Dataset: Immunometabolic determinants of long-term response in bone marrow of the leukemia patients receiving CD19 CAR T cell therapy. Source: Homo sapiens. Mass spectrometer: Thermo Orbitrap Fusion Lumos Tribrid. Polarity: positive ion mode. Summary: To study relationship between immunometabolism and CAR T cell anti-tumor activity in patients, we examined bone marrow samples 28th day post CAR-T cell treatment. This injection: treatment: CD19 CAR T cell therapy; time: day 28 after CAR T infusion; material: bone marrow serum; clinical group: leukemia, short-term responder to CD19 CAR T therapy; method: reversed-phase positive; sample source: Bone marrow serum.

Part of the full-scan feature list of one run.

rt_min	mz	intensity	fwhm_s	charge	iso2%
1.50	495.477	1.4e6	2	-	-
1.50	282.120	1.3e6	2	-	-
1.50	116.071	1.3e6	11	-	-
1.50	138.043	9.3e5	2	-	-
1.50	343.161	8.0e5	2	-	-
1.50	146.027	7.8e5	4	-	-
1.50	142.025	7.8e5	3	-	-
1.50	346.124	5.9e5	2	-	-
1.51	159.028	1.4e6	2	-	-
1.51	369.025	1.1e6	9	-	-
1.51	158.154	1.0e6	3	-	-
1.51	148.043	8.9e5	3	-	-
1.51	174.991	6.6e5	3	-	-
1.51	166.053	5.9e5	2	-	-
1.51	139.982	2.7e6	3	-	-
1.51	315.019	2.3e6	2	-	-
1.51	170.977	1.3e6	3	-	-
1.51	205.029	1.3e6	2	-	-
1.51	242.998	7.1e5	2	-	-
1.51	135.003	6.1e5	3	-	-
1.52	393.002	1.7e6	9	-	-
1.53	370.024	8.6e5	11	-	-
1.53	340.002	5.8e5	2	-	-
1.54	555.049	3.7e6	5	1	9
1.54	241.023	1.8e6	5	-	-
1.54	140.009	1.0e6	2	-	-
1.54	577.031	8.1e5	5	1	-
1.54	147.525	6.5e5	7	-	-
1.54	564.043	6.4e5	5	1	-
1.55	533.067	4.9e6	5	1	10
1.55	447.031	4.3e6	5	1	13
1.55	179.049	3.1e6	5	1	-
1.55	141.015	2.9e6	5	1	-
1.55	197.059	2.8e6	5	1	-
1.55	132.037	2.7e6	5	1	-
1.55	437.028	2.6e6	5	1	-
1.55	131.031	2.6e6	5	-	-
1.55	292.006	2.5e6	7	-	-
1.55	417.070	2.5e6	5	1	-
1.55	446.023	2.3e6	5	-	-
1.55	415.094	2.3e6	4	1	-
1.55	151.054	1.5e6	5	-	-
1.55	550.093	1.4e6	5	1	-
1.55	314.059	1.3e6	3	-	-
1.55	431.059	1.2e6	5	-	-
1.55	402.033	8.1e5	5	1	-
1.55	133.043	7.9e5	5	-	-
1.55	113.020	7.6e5	5	-	-
1.55	542.062	7.0e5	5	-	-
1.55	142.021	7.0e5	5	-	-
1.55	531.071	6.5e5	4	-	-
1.55	143.034	6.0e5	37	-	-
1.55	627.110	5.8e5	3	-	-
1.56	131.030	2.4e6	3	-	-
1.56	216.033	1.8e6	5	2	-
1.56	218.035	1.3e6	5	-	-
1.56	130.024	1.1e6	5	-	-
1.56	235.015	8.6e5	5	-	-
1.57	443.005	3.8e6	5	1	10
1.57	139.003	2.2e6	5	-	-
1.57	441.998	1.9e6	5	-	-
1.57	529.041	1.8e6	6	1	7
1.57	413.045	1.7e6	5	1	-
1.57	411.069	1.7e6	4	1	-
1.57	312.047	1.4e6	3	-	-
1.57	248.149	1.3e6	3	-	-
1.57	160.032	1.3e6	5	-	-
1.57	551.024	1.3e6	5	1	-
1.57	175.024	1.2e6	5	-	-
1.57	193.034	1.2e6	5	-	-
1.57	157.013	7.2e5	5	-	-
1.57	147.029	7.1e5	5	-	-
1.57	623.085	6.2e5	4	-	-
1.57	454.985	5.9e5	5	-	-
1.58	433.003	2.3e6	5	1	-
1.58	111.008	8.8e5	6	-	-
1.58	438.980	7.9e5	5	-	-
1.58	236.998	7.0e5	6	-	-
1.58	398.008	6.6e5	5	1	-
1.59	129.018	2.8e6	6	-	-
1.59	295.976	6.4e5	7	-	-
1.60	287.651	4.9e6	3	2	-
1.60	278.645	2.6e6	3	2	-
1.60	574.294	1.1e6	3	-	-
1.60	427.033	8.7e5	6	-	-
1.60	428.978	6.7e5	5	-	-
1.61	229.155	4.9e6	3	1	-
1.61	523.732	3.9e6	2	2	-
1.61	523.983	3.3e6	2	-	-
1.61	541.492	2.5e6	2	2	-
1.61	541.742	2.1e6	2	-	-
1.61	433.595	1.9e6	2	-	-
1.61	433.395	1.6e6	2	-	-
1.61	433.796	1.2e6	2	-	-
1.61	287.980	1.2e6	6	-	-
1.61	509.852	1.2e6	2	-	-
1.61	171.149	9.3e5	3	-	-
1.62	123.080	9.9e5	3	-	-
1.63	116.966	1.3e6	9	-	-
1.63	241.155	9.8e5	4	-	-
1.63	130.008	8.5e5	9	-	-
1.64	323.170	1.8e6	2	-	-
1.64	202.119	1.2e6	4	-	-
1.64	194.118	1.1e6	5	-	-
1.64	129.052	1.1e6	2	-	-
1.64	140.982	8.3e5	7	-	-
1.65	148.097	1.4e6	2	-	-
1.65	248.149	9.4e5	2	-	-
1.65	137.059	8.1e5	2	-	-
1.65	154.047	6.4e5	2	-	-
1.66	113.035	3.7e6	2	-	-
1.66	121.065	3.2e6	2	-	-
1.66	204.063	2.6e6	3	1	-
1.66	118.065	2.0e6	2	-	-
1.66	527.083	1.7e6	3	1	-
1.66	518.088	1.6e6	3	1	-
1.66	699.163	1.1e6	2	-	-
1.66	552.094	1.1e6	3	1	-
1.66	363.155	1.0e6	2	-	-
1.66	229.975	1.0e6	3	-	-
1.66	267.059	9.3e5	2	-	-
1.66	540.071	9.0e5	3	-	-
1.66	245.077	8.5e5	2	-	-
1.66	183.079	6.0e5	2	-	-
1.67	288.190	1.8e6	2	-	-
1.67	137.987	1.1e6	7	-	-
1.67	466.057	1.0e6	3	1	-
1.67	138.986	1.0e6	7	-	-
1.67	227.998	8.0e5	3	-	-
1.70	128.951	7.2e5	9	-	-
1.70	173.078	6.7e5	18	-	-
1.70	239.801	5.9e5	2	-	-
1.71	116.966	1.3e6	5	-	-
1.71	151.096	5.9e5	44	-	-
1.71	125.986	1.3e6	9	-	-
1.71	200.128	6.5e5	3	-	-
1.74	113.964	4.4e6	93	1	-
1.74	137.987	1.7e6	9	-	-
1.74	130.008	1.3e6	14	-	-
1.74	138.986	1.3e6	5	-	-
1.74	140.982	1.1e6	7	1	-
1.74	162.998	9.1e5	82	-	-
1.74	120.024	7.8e5	17	-	-
1.75	116.966	1.4e6	4	-	-
1.75	128.951	9.2e5	6	-	-
1.75	322.077	9.1e5	4	1	-
1.77	171.113	3.5e6	3	1	-
1.77	132.102	1.1e6	2	-	-
1.79	196.178	1.8e6	3	-	-
1.79	202.032	1.7e6	6	-	-
1.79	167.023	1.1e6	3	-	-
1.80	283.058	4.8e6	3	1	-
1.80	218.005	2.5e6	4	1	9
1.80	202.997	2.2e6	5	-	-
1.80	299.030	2.2e6	3	1	6
1.80	405.110	1.5e6	3	1	-
1.80	222.984	1.5e6	4	-	-
1.80	420.074	1.3e6	3	1	-
1.80	267.080	1.1e6	3	1	16
1.80	316.033	1.1e6	3	-	-
1.80	287.080	9.8e5	3	-	-
1.80	305.043	9.5e5	3	-	-
1.80	244.023	8.4e5	5	-	-
1.80	289.075	7.7e5	3	-	-
1.80	306.042	7.1e5	3	-	-
1.80	226.013	6.6e5	5	-	-
1.80	247.129	5.9e5	3	-	-
1.80	429.090	5.8e5	3	-	-
1.84	140.982	1.0e6	3	-	-
1.84	128.951	8.2e5	4	-	-
1.90	125.986	1.2e6	2	-	-
1.91	130.008	1.2e6	3	-	-
1.92	182.985	1.5e6	103	-	-
1.93	137.987	1.8e6	6	-	-
1.94	116.966	2.2e6	9	-	-
1.94	140.982	1.6e6	6	-	-
1.95	130.008	1.4e6	10	-	-
1.95	190.993	1.2e6	105	-	-
1.95	120.024	7.0e5	6	-	-
1.95	130.966	6.1e5	26	-	-
1.96	125.986	1.3e6	3	-	-
1.97	137.987	1.9e6	3	-	-
1.97	128.951	1.0e6	8	-	-
2.02	226.094	1.9e6	4	1	-
2.02	152.057	1.2e6	5	-	-
2.02	116.071	6.4e5	24	-	-
2.03	184.992	7.8e5	4	-	-
2.06	154.084	6.9e5	5	-	-
2.08	154.085	6.4e5	5	-	-
2.10	140.982	1.4e6	4	1	-
2.13	167.163	3.6e6	5	1	-
2.13	130.008	1.3e6	3	-	-
2.16	140.982	1.8e6	3	1	-
2.16	159.969	9.1e5	164	-	-
2.16	151.096	6.2e5	58	-	-
2.17	138.986	2.0e6	21	-	-
2.17	120.024	7.1e5	11	-	-
2.18	125.986	1.5e6	9	-	-
2.19	140.982	1.7e6	7	-	-
2.19	130.008	1.4e6	7	-	-
